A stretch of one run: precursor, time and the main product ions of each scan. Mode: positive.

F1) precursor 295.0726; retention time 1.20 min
- over 50%: 112.0508, 152.0556
- 5 to 20%: 97.0305, 110.0390, 113.0548, 154.0619, 181.0596, 215.1413, 233.0500, 247.0037

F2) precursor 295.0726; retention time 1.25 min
- over 50%: 112.0503, 152.0551
- 20 to 50%: 97.0325, 135.0272
- 5 to 20%: 110.0723, 116.0730, 121.0709, 136.0467, 153.0503, 226.1221

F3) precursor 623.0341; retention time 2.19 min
- over 50%: 232.9344, 475.9920, 540.0092, 558.0173, 623.0298
- 20 to 50%: 119.0885, 305.0319, 445.3475, 466.8888, 477.9944

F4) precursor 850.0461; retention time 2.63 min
- over 50%: 807.9976
- 20 to 50%: 808.9946
- 5 to 20%: 161.0455, 194.1184, 367.0830, 578.1124, 629.8842, 655.8411, 767.9971, 809.0800

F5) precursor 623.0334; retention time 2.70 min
- over 50%: 623.0294
- 20 to 50%: 125.9887, 295.0937, 326.7907, 337.8654, 353.9515, 415.2685, 440.8863, 477.9944, 621.0442

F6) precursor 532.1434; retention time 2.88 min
- over 50%: 112.0514
- 5 to 20%: 100.0760, 113.0515, 136.0637, 232.9284, 233.1499, 278.8499, 356.1807, 398.2022, 424.1636

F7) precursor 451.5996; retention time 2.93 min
- over 50%: 112.0507, 136.0606
- 20 to 50%: 348.0685
- 5 to 20%: 113.0503, 126.0680, 137.0640, 192.0766, 232.0787, 255.1331, 330.0613

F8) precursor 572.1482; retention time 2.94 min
- over 50%: 152.0559
- 5 to 20%: 136.0619, 145.0673, 153.0585, 204.0813, 207.0729, 214.0868, 225.0864, 244.1268, 335.6584

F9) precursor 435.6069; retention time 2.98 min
- over 50%: 112.0519, 136.0618, 152.0552
- 20 to 50%: 126.0646, 139.0987, 216.0861
- 5 to 20%: 53.0722, 147.0760, 153.0409, 421.2739

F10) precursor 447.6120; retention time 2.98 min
- over 50%: 136.0606, 152.0564, 216.0876
- 20 to 50%: 112.0499, 130.0553, 326.1767
- 5 to 20%: 129.0665, 161.0591, 173.0908, 332.0746

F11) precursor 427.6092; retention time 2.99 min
- over 50%: 136.0610
- 20 to 50%: 112.0516
- 5 to 20%: 102.0615, 155.0830, 161.0595, 216.0874, 244.1253, 270.1025, 332.0796, 363.2123

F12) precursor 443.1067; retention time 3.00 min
- over 50%: 136.0620, 152.0546
- 20 to 50%: 112.0513, 216.0833
- 5 to 20%: 134.0990, 137.0586, 153.0596, 161.0592, 214.1261, 328.1615

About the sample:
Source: Homo sapiens
Mass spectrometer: maXis
Dose: pH 6.5
Clinical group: cystic fibrosis
Treatment: culture in medium at set pH
Material: cystic fibrosis sputum
Project: WinCF pH Experiment Dec 2015
